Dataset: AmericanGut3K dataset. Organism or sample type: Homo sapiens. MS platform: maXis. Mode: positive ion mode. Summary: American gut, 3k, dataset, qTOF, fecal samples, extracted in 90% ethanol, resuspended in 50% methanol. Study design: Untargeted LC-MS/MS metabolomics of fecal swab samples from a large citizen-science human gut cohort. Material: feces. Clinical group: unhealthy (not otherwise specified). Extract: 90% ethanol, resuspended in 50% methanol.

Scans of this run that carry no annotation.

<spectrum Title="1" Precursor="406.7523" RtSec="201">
<mzs>133.0863 89.0607 177.1152 155.1006 102.0675 221.1379 146.0957 199.1258 124.0823 134.0894 87.0427 405.2510 80.0552 168.1104 120.0785 371.2536 131.0730 370.2665</mzs>
<intensities>1.00 0.95 0.45 0.27 0.19 0.16 0.13 0.11 0.11 0.09 0.09 0.07 0.06 0.06 0.05 0.05 0.05 0.05</intensities>
</spectrum>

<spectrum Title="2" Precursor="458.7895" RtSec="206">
<mzs>133.0865 89.0600 177.1123 199.1252 221.1399 155.1008 144.0775 457.2318 188.1055 166.0912 265.1641 450.2740 210.1201 124.0825 283.1736 243.1537 80.0548 87.0457</mzs>
<intensities>1.00 0.91 0.61 0.26 0.25 0.21 0.19 0.15 0.15 0.13 0.12 0.10 0.08 0.08 0.08 0.07 0.07 0.06</intensities>
</spectrum>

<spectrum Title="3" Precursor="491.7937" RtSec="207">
<mzs>133.0866 89.0597 177.1135 483.2792 232.1310 210.1189 483.7871 188.1045 490.2803 166.0892 480.8022 221.1408 276.1603 339.2332 484.2816 254.1414 90.0640 481.3091</mzs>
<intensities>1.00 0.85 0.41 0.41 0.31 0.29 0.26 0.25 0.24 0.23 0.22 0.20 0.18 0.18 0.16 0.15 0.12 0.11</intensities>
</spectrum>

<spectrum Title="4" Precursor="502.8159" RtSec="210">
<mzs>133.0869 89.0604 501.2605 177.1134 221.1400 144.0780 243.1540 166.0905 188.1048 210.1176 199.1281 265.1653 175.0981 124.0830 155.1007 178.1177 102.0686 232.1319</mzs>
<intensities>1.00 0.95 0.65 0.50 0.32 0.23 0.23 0.22 0.19 0.16 0.15 0.14 0.09 0.08 0.08 0.08 0.07 0.07</intensities>
</spectrum>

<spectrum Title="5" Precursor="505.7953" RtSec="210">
<mzs>89.0603 133.0860 177.1135 166.0911 188.1040 221.1400 210.1161 144.0786 232.1297 243.1528 124.0821 199.1254 276.1562 155.0991 134.0895 254.1399 117.0916 131.0697</mzs>
<intensities>1.00 0.83 0.44 0.26 0.24 0.22 0.20 0.19 0.14 0.13 0.11 0.10 0.10 0.09 0.07 0.07 0.06 0.06</intensities>
</spectrum>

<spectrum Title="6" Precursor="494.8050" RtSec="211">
<mzs>133.0867 89.0600 177.1128 155.1006 199.1265 221.1402 102.0686 124.0829 146.0945 134.0892 87.0464 243.1489 80.0557 178.1163 90.0636 265.1667 164.1078 493.2928</mzs>
<intensities>1.00 0.82 0.80 0.30 0.24 0.20 0.18 0.15 0.12 0.11 0.09 0.07 0.07 0.06 0.06 0.05 0.05 0.05</intensities>
</spectrum>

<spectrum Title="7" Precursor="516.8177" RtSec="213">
<mzs>133.0865 89.0602 177.1128 155.0991 221.1382 199.1274 193.0496 124.0818 102.0686 243.1518 134.0887 265.1649 131.0735 87.0427 168.1094 80.0551 90.0629 509.8123</mzs>
<intensities>1.00 0.79 0.51 0.23 0.20 0.18 0.15 0.14 0.13 0.10 0.08 0.07 0.07 0.06 0.05 0.05 0.05 0.05</intensities>
</spectrum>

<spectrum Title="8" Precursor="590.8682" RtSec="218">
<mzs>133.0867 89.0607 177.1127 589.3110 243.1528 221.1385 590.8707 166.0923 199.1256 276.1612 188.1039 210.1171 254.1459 102.0671 232.1304 144.0796 80.0552 155.1028</mzs>
<intensities>1.00 0.83 0.59 0.35 0.22 0.21 0.15 0.15 0.14 0.13 0.11 0.11 0.10 0.09 0.09 0.08 0.08 0.08</intensities>
</spectrum>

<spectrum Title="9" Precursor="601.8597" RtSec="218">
<mzs>601.8597 133.0868 89.0599 593.3445 593.8484 591.3713 599.3777 177.1119 590.8696 254.1441 599.8871 144.0774 166.0913 232.1319 591.8751 594.3528 134.0891 210.1185</mzs>
<intensities>1.00 0.85 0.73 0.57 0.40 0.37 0.32 0.31 0.29 0.24 0.21 0.20 0.17 0.17 0.14 0.14 0.12 0.12</intensities>
</spectrum>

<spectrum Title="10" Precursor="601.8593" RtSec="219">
<mzs>601.8591 133.0865 89.0607 177.1129 593.8475 593.3452 590.8672 599.8838 591.3674 221.1375 144.0789 232.1285 254.1420 599.3846 265.1651 298.1732 582.3540 124.0821</mzs>
<intensities>1.00 0.83 0.78 0.47 0.35 0.35 0.30 0.26 0.25 0.23 0.18 0.16 0.16 0.15 0.14 0.14 0.13 0.12</intensities>
</spectrum>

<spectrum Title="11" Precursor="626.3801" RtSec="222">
<mzs>623.0328 133.0867 89.0601 177.1132 624.0300 221.1398 623.8707 265.1663 199.1266 243.1538 624.3755 155.1012 541.0032 144.0774 210.1183 102.0688 134.0904 287.1771</mzs>
<intensities>1.00 0.54 0.37 0.34 0.26 0.20 0.19 0.15 0.13 0.12 0.10 0.07 0.06 0.06 0.06 0.05 0.05 0.05</intensities>
</spectrum>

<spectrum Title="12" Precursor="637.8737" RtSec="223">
<mzs>133.0868 89.0604 177.1129 221.1385 634.8969 188.1058 210.1166 635.3979 87.0463 309.1873 166.0919 254.1423 232.1314 144.0786 637.8806 178.1157 265.1630 243.1497</mzs>
<intensities>1.00 0.69 0.43 0.26 0.17 0.16 0.16 0.14 0.13 0.12 0.11 0.11 0.11 0.10 0.09 0.09 0.09 0.09</intensities>
</spectrum>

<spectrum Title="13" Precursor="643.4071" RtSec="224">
<mzs>133.0869 89.0614 643.4119 635.3946 177.1127 637.8768 265.1640 634.9046 221.1389 188.1025 103.0396 254.1513 166.0887 235.1171 175.0963 637.3770 131.0706 320.1789</mzs>
<intensities>1.00 0.68 0.66 0.54 0.36 0.26 0.22 0.21 0.19 0.18 0.16 0.12 0.10 0.10 0.09 0.09 0.09 0.09</intensities>
</spectrum>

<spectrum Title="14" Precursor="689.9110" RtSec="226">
<mzs>689.9121 687.4322 687.9359 133.0865 89.0605 681.3996 678.9231 681.9039 177.1123 679.4296 679.9235 221.1390 146.0950 166.0920 87.0457 232.1292 276.1517 199.1283</mzs>
<intensities>1.00 0.46 0.35 0.24 0.24 0.21 0.16 0.14 0.12 0.10 0.09 0.07 0.06 0.06 0.05 0.05 0.04 0.04</intensities>
</spectrum>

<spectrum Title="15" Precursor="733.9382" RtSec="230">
<mzs>733.9361 133.0858 89.0610 731.4597 177.1131 731.9631 87.0456 221.1396 722.9443 725.4307 97.0650 725.9152 726.4228 175.1038 155.0888 177.0930 393.1955 375.1997</mzs>
<intensities>1.00 0.74 0.53 0.37 0.34 0.27 0.20 0.19 0.18 0.14 0.12 0.09 0.09 0.09 0.08 0.08 0.08 0.07</intensities>
</spectrum>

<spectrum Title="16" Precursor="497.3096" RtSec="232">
<mzs>89.0602 133.0865 177.1127 155.1016 144.0783 210.1177 221.1406 495.3033 494.3162 102.0694 124.0818 188.1033 175.1016 146.0940 80.0557 87.0477 166.0929 416.3485</mzs>
<intensities>1.00 0.94 0.61 0.25 0.25 0.23 0.23 0.22 0.21 0.21 0.20 0.18 0.16 0.16 0.15 0.13 0.12 0.12</intensities>
</spectrum>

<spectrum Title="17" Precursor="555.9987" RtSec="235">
<mzs>133.0860 89.0603 177.1115 199.1252 221.1402 166.0923 144.0792 210.1185 188.1049 87.0459 549.9807 168.1119 147.1192 146.0942 254.1434 134.0891 309.1920 232.1289</mzs>
<intensities>1.00 0.96 0.62 0.29 0.28 0.24 0.19 0.18 0.17 0.15 0.15 0.13 0.11 0.11 0.11 0.10 0.09 0.07</intensities>
</spectrum>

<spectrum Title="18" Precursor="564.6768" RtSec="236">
<mzs>133.0865 89.0613 177.1134 124.0812 102.0686 155.1011 146.0944 199.1252 221.1389 166.0905 80.0550 188.1052 210.1178 175.1001 243.1514 134.0885 178.1154 111.0742</mzs>
<intensities>1.00 0.58 0.57 0.38 0.32 0.30 0.21 0.19 0.18 0.16 0.14 0.11 0.10 0.09 0.09 0.09 0.07 0.07</intensities>
</spectrum>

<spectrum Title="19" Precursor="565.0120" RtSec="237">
<mzs>133.0863 89.0602 177.1118 221.1395 146.0937 124.0834 102.0690 199.1263 144.0793 155.1005 80.0549 117.0916 265.1672 243.1493 232.1302 563.2996 131.0710 178.1160</mzs>
<intensities>1.00 0.68 0.49 0.38 0.26 0.18 0.17 0.15 0.13 0.13 0.11 0.11 0.11 0.10 0.09 0.09 0.09 0.09</intensities>
</spectrum>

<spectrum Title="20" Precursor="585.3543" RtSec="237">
<mzs>133.0866 177.1129 221.1401 89.0600 144.0783 166.0913 232.1329 254.1446 188.1037 102.0671 124.0789 80.0549 265.1669 215.1254 155.0987 577.6799 199.1265 243.1543</mzs>
<intensities>1.00 0.49 0.48 0.46 0.24 0.22 0.21 0.20 0.17 0.15 0.15 0.15 0.15 0.15 0.12 0.12 0.12 0.11</intensities>
</spectrum>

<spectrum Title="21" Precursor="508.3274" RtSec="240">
<mzs>508.3262 505.3013 490.3237 506.3075 472.3034 183.1142 221.1478 177.1114 199.1483 353.2472 89.0618 454.2946 457.2924 213.1699 140.0943 243.1492 363.1958 236.1460</mzs>
<intensities>1.00 0.52 0.22 0.19 0.16 0.15 0.14 0.14 0.14 0.11 0.11 0.10 0.10 0.09 0.09 0.09 0.09 0.08</intensities>
</spectrum>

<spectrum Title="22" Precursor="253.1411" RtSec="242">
<mzs>253.1441 170.0656 81.0742 139.0815 86.0611 135.1195 118.0416 212.1342 120.0647 251.1355 104.1041 208.0772 210.7580 228.9144</mzs>
<intensities>1.00 0.07 0.05 0.05 0.05 0.05 0.05 0.05 0.04 0.04 0.04 0.04 0.04 0.03</intensities>
</spectrum>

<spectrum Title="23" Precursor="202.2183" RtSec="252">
<mzs>202.2173 184.2090 85.0663 137.9659 172.9504</mzs>
<intensities>1.00 0.10 0.06 0.06 0.05</intensities>
</spectrum>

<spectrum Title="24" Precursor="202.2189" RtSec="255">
<mzs>202.2166 85.1026 105.0697 141.0474 159.1202 158.1066 185.0887 85.9470 120.0815</mzs>
<intensities>1.00 0.10 0.05 0.05 0.04 0.04 0.04 0.03 0.03</intensities>
</spectrum>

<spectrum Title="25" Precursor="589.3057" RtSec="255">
<mzs>589.2990 464.2211 346.1914 465.2193 348.2069 466.2318 392.2000 406.2125 89.0607 333.1861 133.0861 330.1649 347.1982 405.2019 421.2360 159.1156 299.1427 587.3109</mzs>
<intensities>1.00 0.62 0.55 0.43 0.29 0.26 0.24 0.22 0.21 0.21 0.21 0.20 0.17 0.15 0.15 0.14 0.13 0.12</intensities>
</spectrum>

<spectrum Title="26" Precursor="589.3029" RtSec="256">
<mzs>589.2983 465.2246 464.2184 346.1942 348.2077 333.1826 115.0759 301.1484 392.1958 421.2372 133.0452 227.0345 133.0899 299.1447 466.2281 572.4039 246.9284 587.3287</mzs>
<intensities>1.00 0.55 0.53 0.41 0.39 0.35 0.25 0.20 0.18 0.18 0.17 0.17 0.16 0.15 0.15 0.15 0.13 0.13</intensities>
</spectrum>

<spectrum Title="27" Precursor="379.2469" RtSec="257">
<mzs>379.2470 377.2289 357.7102 296.1858 321.2279 315.2343 126.0869 174.0893 111.1159 138.0590 145.0883 173.0827 204.1327 165.0883 249.1467 258.0757 201.1283 203.1415</mzs>
<intensities>1.00 0.32 0.10 0.09 0.08 0.08 0.07 0.07 0.07 0.07 0.07 0.07 0.07 0.06 0.06 0.06 0.06 0.06</intensities>
</spectrum>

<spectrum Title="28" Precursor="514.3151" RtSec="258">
<mzs>514.3138 452.3141 89.0611 496.2998 130.0534 179.0675 512.3170 259.2190 414.2906 134.0910 512.2705 249.0557 325.2479 370.2272 347.1232 168.1068 207.0732 411.6874</mzs>
<intensities>1.00 0.07 0.06 0.06 0.04 0.04 0.04 0.04 0.04 0.04 0.03 0.03 0.03 0.03 0.03 0.03 0.03 0.03</intensities>
</spectrum>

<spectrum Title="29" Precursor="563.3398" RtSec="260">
<mzs>563.3428 561.3403 89.0578 87.0454 103.0414 516.3678 177.1154 199.1487 177.1607 284.1473 295.2161 133.0835 111.0742 538.1003 129.1371 262.2441 526.3156 188.1032</mzs>
<intensities>1.00 0.15 0.11 0.09 0.09 0.08 0.08 0.08 0.07 0.07 0.07 0.07 0.06 0.06 0.06 0.06 0.05 0.05</intensities>
</spectrum>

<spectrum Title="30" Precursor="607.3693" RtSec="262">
<mzs>607.3698 133.0855 124.0819 239.1478 146.0901 243.1447 87.0454 89.0576 202.2239 221.1381 605.4219 185.1291 605.3719 516.2961 299.1365 387.2431 605.8581 291.0618</mzs>
<intensities>1.00 0.25 0.20 0.14 0.14 0.13 0.12 0.12 0.11 0.11 0.10 0.08 0.08 0.08 0.07 0.07 0.07 0.07</intensities>
</spectrum>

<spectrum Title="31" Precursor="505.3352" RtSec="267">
<mzs>505.3349 503.3203 201.1664 355.2617 309.2639 503.2549 133.0882 325.2516 385.2194 202.1849 489.3060 502.2993 259.1747 442.7229 488.3026 491.7864 369.2393 458.1915</mzs>
<intensities>1.00 0.08 0.02 0.02 0.02 0.02 0.02 0.02 0.02 0.02 0.01 0.01 0.01 0.01 0.01 0.01 0.01 0.01</intensities>
</spectrum>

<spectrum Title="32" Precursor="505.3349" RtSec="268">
<mzs>505.3349 503.3139 503.2652 355.2651 337.2579 488.2995 310.2594 309.2603 136.0820 393.1885 492.3327 149.1358 449.0614 443.1909 118.0553 133.9737 502.5265 117.0703</mzs>
<intensities>1.00 0.13 0.03 0.03 0.03 0.02 0.02 0.02 0.02 0.02 0.02 0.02 0.01 0.01 0.01 0.01 0.01 0.01</intensities>
</spectrum>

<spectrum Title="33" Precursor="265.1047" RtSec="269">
<mzs>265.1070 220.1049 247.1768 205.0504 256.1043 233.0727 111.0895 188.9868 227.1414 214.2169 95.9221 263.1619 250.2122 177.1654 248.1687</mzs>
<intensities>1.00 0.14 0.12 0.11 0.11 0.10 0.10 0.08 0.07 0.07 0.07 0.07 0.06 0.06 0.05</intensities>
</spectrum>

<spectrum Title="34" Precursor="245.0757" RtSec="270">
<mzs>226.2168 184.1705 144.0433 245.0745 210.9547 142.9483 227.2165 198.2247 102.0421 101.9287 147.0885 124.0904 185.0804 233.8759 117.0536 204.0951 238.0461</mzs>
<intensities>1.00 0.74 0.40 0.21 0.14 0.10 0.10 0.07 0.07 0.07 0.07 0.06 0.05 0.05 0.05 0.05 0.05</intensities>
</spectrum>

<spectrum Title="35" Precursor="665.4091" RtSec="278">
<mzs>665.4072 89.0637 133.0853 496.2306 306.1646 662.4077 623.3352 410.9209 295.1768 194.0691 646.8964 122.1144 158.0513 298.1650 336.1594 439.6886 478.2923 132.1025</mzs>
<intensities>1.00 0.10 0.08 0.08 0.07 0.05 0.05 0.05 0.05 0.04 0.04 0.04 0.04 0.04 0.04 0.04 0.04 0.04</intensities>
</spectrum>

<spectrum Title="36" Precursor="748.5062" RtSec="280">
<mzs>748.5081 211.1702 227.1666 729.4955 89.0626 133.0889 361.2732 175.1567 367.2253 187.0676 273.2487 298.1018 385.2420 149.1293 257.1464 612.3945 423.1844 159.1161</mzs>
<intensities>1.00 0.18 0.15 0.15 0.13 0.13 0.12 0.12 0.10 0.10 0.10 0.10 0.10 0.09 0.09 0.09 0.09 0.09</intensities>
</spectrum>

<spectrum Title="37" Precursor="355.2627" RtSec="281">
<mzs>355.2609 147.1175 247.1642 173.1378 353.1795 129.0687 199.1515 339.8528 121.1011 145.1001 159.1200 213.1677 173.1082 261.1870 316.1079 254.2103 185.1320 247.0958</mzs>
<intensities>1.00 0.17 0.16 0.12 0.11 0.10 0.10 0.10 0.10 0.09 0.09 0.08 0.08 0.07 0.07 0.07 0.07 0.07</intensities>
</spectrum>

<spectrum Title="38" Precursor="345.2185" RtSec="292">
<mzs>345.2195 327.2332 299.2353 285.2014 146.0584 343.1332 184.0767 328.1868 206.0712 220.0838 199.1481 201.0665 170.0608 182.0618 328.2409 286.1930 229.1916 300.2038</mzs>
<intensities>1.00 0.18 0.11 0.11 0.07 0.07 0.06 0.06 0.06 0.06 0.05 0.05 0.05 0.05 0.05 0.04 0.04 0.04</intensities>
</spectrum>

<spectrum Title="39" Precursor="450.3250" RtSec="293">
<mzs>414.2975 432.3140 415.2971 123.1166 147.1162 265.2038 215.1786 321.2667 111.0807 351.2081 433.3195 353.2591 408.1483 188.1595 430.3239 213.1702 431.3145 290.1163</mzs>
<intensities>1.00 0.38 0.24 0.15 0.14 0.13 0.12 0.12 0.11 0.11 0.10 0.10 0.10 0.10 0.09 0.09 0.09 0.08</intensities>
</spectrum>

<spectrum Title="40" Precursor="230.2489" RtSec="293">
<mzs>230.2513 99.0844 177.1532 213.2435 116.0593 133.0649 138.1042 168.0851 174.1868</mzs>
<intensities>1.00 0.12 0.09 0.08 0.06 0.05 0.05 0.05 0.05</intensities>
</spectrum>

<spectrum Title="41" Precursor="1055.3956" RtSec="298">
<mzs>247.0911 1055.3970 120.0803 300.1302 865.3153 275.0847 1047.3990 231.1113 389.1331 1046.3722 186.0992 343.1356 1046.8910 268.0763 172.0770 185.0351 848.3049 411.1328</mzs>
<intensities>1.00 0.85 0.83 0.64 0.49 0.40 0.39 0.32 0.28 0.25 0.23 0.21 0.21 0.19 0.19 0.18 0.18 0.18</intensities>
</spectrum>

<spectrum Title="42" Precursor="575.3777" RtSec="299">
<mzs>575.3776 133.0906 135.1159 121.1017 566.3071 305.1700 322.2013 452.3017 497.9136 555.4047 324.6826 477.1828 163.1105 182.0685 573.3748 315.2457 533.1453 572.2329</mzs>
<intensities>1.00 0.06 0.06 0.05 0.05 0.05 0.05 0.05 0.05 0.05 0.05 0.05 0.05 0.05 0.05 0.04 0.04 0.04</intensities>
</spectrum>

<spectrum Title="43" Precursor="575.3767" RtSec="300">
<mzs>575.3789 91.0548 213.1423 538.3597 572.8149 207.1721 428.2767 515.3707 174.1375 427.2755 373.1381 129.0679 199.1231 232.1352 410.1656 131.0353 435.2336 201.1655</mzs>
<intensities>1.00 0.07 0.06 0.06 0.05 0.05 0.05 0.05 0.05 0.05 0.04 0.04 0.04 0.04 0.04 0.04 0.04 0.04</intensities>
</spectrum>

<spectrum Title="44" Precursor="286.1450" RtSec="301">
<mzs>286.1424 201.0547 143.0518 115.0563 135.0484 202.0570 159.0457 151.1004 171.0453 243.0516 112.0830 165.9063 116.0597 199.1012 173.0601 230.9646 143.9705 119.0864</mzs>
<intensities>1.00 0.38 0.12 0.12 0.11 0.08 0.06 0.06 0.05 0.05 0.04 0.04 0.03 0.03 0.03 0.03 0.03 0.03</intensities>
</spectrum>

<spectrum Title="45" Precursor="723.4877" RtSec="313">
<mzs>723.4891 411.2481 437.1898 412.2522 405.1679 89.0586 720.5199 443.2694 144.0778 505.2774 391.1500 149.0621 715.2934 719.9398 239.2231 337.2402 197.1285 225.1136</mzs>
<intensities>1.00 0.18 0.09 0.07 0.06 0.05 0.05 0.04 0.04 0.04 0.04 0.04 0.04 0.04 0.04 0.04 0.04 0.04</intensities>
</spectrum>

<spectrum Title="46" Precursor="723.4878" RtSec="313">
<mzs>723.4871 411.2568 437.1930 547.8366 552.3352 452.2366 721.4579 437.2285 388.7148 412.2609 231.0585 721.4099 320.6840 523.3398 189.1272 270.3372 223.1470 268.2164</mzs>
<intensities>1.00 0.15 0.14 0.11 0.08 0.07 0.06 0.06 0.06 0.06 0.06 0.05 0.05 0.05 0.05 0.05 0.05 0.05</intensities>
</spectrum>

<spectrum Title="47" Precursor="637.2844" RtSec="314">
<mzs>637.2814 635.4354 577.2626 579.2781 517.2447 121.1045 255.1770 220.1475 397.2031 518.2507 357.1499 481.2631 123.1149 151.1163 387.1676 161.1320 411.3069 519.2551</mzs>
<intensities>1.00 0.56 0.29 0.19 0.17 0.10 0.09 0.08 0.08 0.08 0.07 0.07 0.07 0.07 0.07 0.07 0.07 0.07</intensities>
</spectrum>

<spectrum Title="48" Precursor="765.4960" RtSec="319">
<mzs>765.4972 133.0962 703.2868 185.1001 762.9750 271.1484 689.3524 763.3130 528.8402 763.5607 758.9630 762.5560 128.0359 403.1334 612.6693 81.0344 406.9956 89.0590</mzs>
<intensities>1.00 0.05 0.04 0.04 0.04 0.04 0.03 0.03 0.03 0.03 0.03 0.03 0.03 0.03 0.03 0.02 0.02 0.02</intensities>
</spectrum>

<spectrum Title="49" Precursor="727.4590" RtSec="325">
<mzs>415.2814 416.2860 433.2956 724.3243 357.2869 358.2780 725.3333 413.2660 664.3023 247.1656 417.2818 131.0846 336.2874 665.3105 218.0951 175.1491 169.0917 239.1537</mzs>
<intensities>1.00 0.26 0.19 0.11 0.10 0.08 0.08 0.07 0.06 0.05 0.04 0.04 0.04 0.04 0.03 0.03 0.03 0.03</intensities>
</spectrum>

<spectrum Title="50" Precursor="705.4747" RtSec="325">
<mzs>357.2798 358.2846 355.2657 375.2898 373.2765 339.2675 374.2781 215.1856 159.1140 175.1454 163.1474 321.2579 229.1962 95.0845 209.1579 275.2040 356.2623 199.1512</mzs>
<intensities>1.00 0.25 0.11 0.10 0.08 0.08 0.06 0.05 0.05 0.05 0.05 0.05 0.04 0.04 0.03 0.03 0.03 0.03</intensities>
</spectrum>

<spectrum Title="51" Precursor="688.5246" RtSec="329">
<mzs>688.5237 680.6939 357.1501 133.0848 129.0742 97.1000 283.1779 201.1290 674.4681 107.0863 369.2032 265.1730 358.1507 189.1688 447.2677 89.0555 196.1100 197.1103</mzs>
<intensities>1.00 0.24 0.21 0.16 0.15 0.14 0.13 0.12 0.11 0.10 0.10 0.10 0.10 0.10 0.10 0.09 0.09 0.09</intensities>
</spectrum>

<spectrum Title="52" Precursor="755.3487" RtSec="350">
<mzs>755.3479 753.3648 695.3209 693.3448 635.3107 453.2587 753.4904 633.3347 752.3545 575.2806 143.0840 694.3475 753.2710 313.2176 696.3339 253.1943 185.1364 637.3260</mzs>
<intensities>1.00 0.87 0.32 0.28 0.21 0.18 0.16 0.16 0.13 0.13 0.11 0.11 0.10 0.09 0.09 0.09 0.09 0.09</intensities>
</spectrum>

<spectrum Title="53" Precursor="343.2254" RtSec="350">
<mzs>343.2220 298.2841 205.1510 341.2205 149.1351 171.0118 124.0232 287.1696 200.1246 85.1003 142.1321 141.1193 112.1199 147.1171 229.0161 323.2350 255.1022 95.0850</mzs>
<intensities>1.00 0.16 0.14 0.12 0.12 0.10 0.10 0.09 0.09 0.08 0.08 0.08 0.07 0.07 0.07 0.07 0.07 0.07</intensities>
</spectrum>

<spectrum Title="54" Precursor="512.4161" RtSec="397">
<mzs>495.3890 512.4146 89.0598 133.0859 496.3932 177.1123 327.2017 301.2776 85.1002 257.2508 497.3962 178.1199 147.1153 283.1769 99.1160 510.3938 363.2187 221.1427</mzs>
<intensities>1.00 0.89 0.47 0.37 0.32 0.18 0.16 0.14 0.12 0.12 0.06 0.05 0.05 0.04 0.04 0.04 0.04 0.04</intensities>
</spectrum>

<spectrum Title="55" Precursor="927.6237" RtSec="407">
<mzs>927.6213 925.4757 923.4954 924.4999 865.4514 866.4669 923.6669 685.3867 89.0609 625.3680 924.6732 565.3525 863.4722 746.4217 805.4316 745.4093 803.4785 924.6232</mzs>
<intensities>1.00 0.44 0.12 0.11 0.10 0.06 0.06 0.05 0.04 0.04 0.04 0.04 0.04 0.03 0.03 0.03 0.03 0.03</intensities>
</spectrum>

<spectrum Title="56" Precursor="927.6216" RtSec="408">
<mzs>927.6235 925.4789 923.6694 923.4887 924.5079 865.4608 745.4130 565.3475 866.4604 805.4346 685.3871 625.3776 924.6814 89.0589 505.3298 864.4771 133.0858 159.1174</mzs>
<intensities>1.00 0.62 0.10 0.09 0.09 0.08 0.08 0.06 0.06 0.06 0.06 0.06 0.05 0.04 0.04 0.04 0.03 0.03</intensities>
</spectrum>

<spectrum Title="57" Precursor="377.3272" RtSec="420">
<mzs>195.1232 377.3248 133.0886 89.0587 177.1139 255.2353 107.0710 183.2081 227.2178 114.1391 95.0895 85.1037 90.0633 289.2712 98.1024 116.0731 253.1248 111.1169</mzs>
<intensities>1.00 0.61 0.50 0.44 0.29 0.17 0.14 0.09 0.07 0.05 0.05 0.05 0.05 0.05 0.05 0.05 0.05 0.04</intensities>
</spectrum>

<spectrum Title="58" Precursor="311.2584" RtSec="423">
<mzs>311.2564 111.0046 137.1330 193.2128 79.0546 207.1604 290.1744 95.0872 144.0857 308.1896 229.1961 214.0736 97.0989 260.1520</mzs>
<intensities>1.00 0.11 0.11 0.11 0.10 0.09 0.09 0.08 0.08 0.07 0.07 0.06 0.06 0.06</intensities>
</spectrum>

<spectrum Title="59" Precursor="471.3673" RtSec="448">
<mzs>471.3662 322.3046 121.1024 188.0793 355.2794 469.3288 469.2291 315.2181 450.6837 468.3125 379.2477 111.1196 125.1278 220.2131 468.4453 216.0172 225.1778 147.1177</mzs>
<intensities>1.00 0.08 0.07 0.06 0.06 0.05 0.05 0.05 0.04 0.04 0.04 0.04 0.04 0.04 0.03 0.03 0.03 0.03</intensities>
</spectrum>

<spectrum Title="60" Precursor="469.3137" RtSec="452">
<mzs>469.3145 191.1810 149.1379 187.0013 466.5548 135.1159 222.1599 400.4879 467.5081 85.1016 136.1185 227.1288 124.1289 295.3024 330.3229 434.1936 466.3700 332.2702</mzs>
<intensities>1.00 0.10 0.08 0.06 0.06 0.06 0.06 0.06 0.06 0.05 0.05 0.05 0.05 0.04 0.04 0.04 0.04 0.04</intensities>
</spectrum>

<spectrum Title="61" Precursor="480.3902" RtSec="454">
<mzs>283.2632 284.2675 87.0448 480.3853 463.3506 285.2677 235.1158 351.1902 477.3130 176.1619 253.1345 478.3839 121.0938 303.2254 119.0784 454.0733 167.1209 231.1799</mzs>
<intensities>1.00 0.23 0.14 0.10 0.07 0.05 0.05 0.05 0.04 0.04 0.04 0.04 0.03 0.03 0.03 0.03 0.03 0.03</intensities>
</spectrum>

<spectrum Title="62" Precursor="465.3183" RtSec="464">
<mzs>465.3177 405.2941 449.3938 450.3904 165.0904 406.3001 463.3266 345.2788 239.1507 445.3687 81.0715 190.1252 89.0647 429.0926 193.1591 205.1265 344.1639 210.8256</mzs>
<intensities>1.00 0.25 0.12 0.08 0.06 0.06 0.06 0.06 0.05 0.05 0.05 0.05 0.04 0.04 0.04 0.04 0.04 0.03</intensities>
</spectrum>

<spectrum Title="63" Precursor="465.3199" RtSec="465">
<mzs>465.3187 405.2986 345.2794 463.3382 165.0901 371.0999 406.3020 89.0613 463.3734 137.0615 195.1264 99.0865 161.1449 286.1902 347.3368 449.3780 262.2340 445.3723</mzs>
<intensities>1.00 0.23 0.09 0.09 0.08 0.07 0.06 0.05 0.05 0.04 0.04 0.04 0.04 0.04 0.04 0.04 0.04 0.04</intensities>
</spectrum>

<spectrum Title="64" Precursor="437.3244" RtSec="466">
<mzs>98.9845 437.3227 279.2300 435.3040 434.3704 377.2728 407.0779 435.3758 157.1243 375.3132 162.0910 164.0822 145.1010 165.0949 89.0583 125.0944 131.0671 197.0860</mzs>
<intensities>1.00 0.78 0.16 0.15 0.09 0.08 0.06 0.06 0.06 0.06 0.05 0.05 0.05 0.04 0.04 0.04 0.04 0.04</intensities>
</spectrum>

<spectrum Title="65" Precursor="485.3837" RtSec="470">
<mzs>485.3765 177.1657 354.7530 482.2733 300.2921 482.3606 262.2112 175.1324 407.2013 144.0998 167.1018 175.0988 189.0377 272.6989 436.3615 351.3201 469.3555 469.3011</mzs>
<intensities>1.00 0.14 0.09 0.08 0.08 0.08 0.07 0.07 0.07 0.07 0.07 0.06 0.06 0.06 0.06 0.05 0.05 0.04</intensities>
</spectrum>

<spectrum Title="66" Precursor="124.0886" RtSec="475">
<mzs>124.0876 123.0926 124.1135 124.0413</mzs>
<intensities>1.00 0.12 0.05 0.04</intensities>
</spectrum>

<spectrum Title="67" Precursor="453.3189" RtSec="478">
<mzs>453.3182 311.2967 97.1011 98.9837 166.1307 106.0799 143.0899 169.1068 433.3677 451.3161 121.0671 125.1322 161.1283 145.1060 395.3256 117.0702 253.1305 433.3217</mzs>
<intensities>1.00 0.16 0.15 0.14 0.13 0.11 0.11 0.11 0.10 0.10 0.10 0.09 0.09 0.08 0.08 0.08 0.08 0.08</intensities>
</spectrum>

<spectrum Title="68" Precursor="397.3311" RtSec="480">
<mzs>397.3284 395.3286 97.0633 263.1790 248.7320 121.1081 135.1166 205.1942 218.1526 173.1270 125.1332 147.0859 199.0668 335.2722 83.0848 280.2241 395.3674 79.0547</mzs>
<intensities>1.00 0.07 0.05 0.05 0.05 0.05 0.05 0.05 0.05 0.05 0.05 0.04 0.04 0.04 0.04 0.04 0.04 0.03</intensities>
</spectrum>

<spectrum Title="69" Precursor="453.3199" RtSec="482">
<mzs>453.3187 98.9870 183.1771 177.1134 383.2934 451.3971 137.1321 450.2880 446.9422 436.3669 109.1011 151.1473 178.9493 335.3144 339.2820 127.1476 175.1517 420.3244</mzs>
<intensities>1.00 0.08 0.07 0.06 0.05 0.05 0.05 0.05 0.04 0.04 0.04 0.04 0.04 0.04 0.04 0.03 0.03 0.03</intensities>
</spectrum>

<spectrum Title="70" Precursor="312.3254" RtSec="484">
<mzs>312.3242 310.3052 88.0767 277.2183 109.1049 257.1888 114.0904 173.1278 267.2033 187.1499 143.0785 149.0923 159.1226 175.1440 253.2216 240.2328 270.2785</mzs>
<intensities>1.00 0.05 0.05 0.04 0.04 0.04 0.04 0.04 0.04 0.03 0.03 0.03 0.03 0.03 0.02 0.02 0.02</intensities>
</spectrum>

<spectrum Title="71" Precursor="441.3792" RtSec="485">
<mzs>441.3754 439.3062 121.1032 135.1191 438.5067 215.1842 235.1646 169.1290 189.1630 125.0997 161.1381 288.2458 213.1492 303.3155 126.1017 132.0918 133.1058 231.1713</mzs>
<intensities>1.00 0.58 0.18 0.15 0.13 0.13 0.13 0.11 0.11 0.10 0.10 0.10 0.09 0.09 0.08 0.08 0.08 0.08</intensities>
</spectrum>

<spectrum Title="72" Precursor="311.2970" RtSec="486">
<mzs>311.2971 309.3218 270.2749 81.0721 256.2641 98.1039 284.3051 148.0340 167.1467 179.1076 271.2838 291.1969 174.0455 208.1112 227.1797 295.2256</mzs>
<intensities>1.00 0.16 0.11 0.07 0.07 0.06 0.06 0.05 0.05 0.05 0.05 0.05 0.04 0.04 0.04 0.04</intensities>
</spectrum>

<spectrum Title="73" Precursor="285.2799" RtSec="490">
<mzs>285.2771 103.0764 109.1039 229.2235 201.1863 85.1032 247.2228 173.1407 150.1395 225.1827 97.1055 176.0842 248.2373 87.0492 233.2114 87.0692 89.0619 215.2066</mzs>
<intensities>1.00 0.11 0.10 0.09 0.07 0.06 0.06 0.05 0.05 0.05 0.05 0.05 0.05 0.04 0.04 0.04 0.04 0.04</intensities>
</spectrum>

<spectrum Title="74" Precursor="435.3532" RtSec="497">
<mzs>98.9847 311.2970 116.9948 433.3006 313.2975 388.3588 180.9997 316.7060 89.0607 312.3219 168.0736 230.0099 283.2644 131.0886 164.9545 312.2929 419.4041 93.0708</mzs>
<intensities>1.00 0.22 0.13 0.13 0.10 0.07 0.07 0.07 0.06 0.06 0.06 0.06 0.06 0.05 0.05 0.05 0.05 0.05</intensities>
</spectrum>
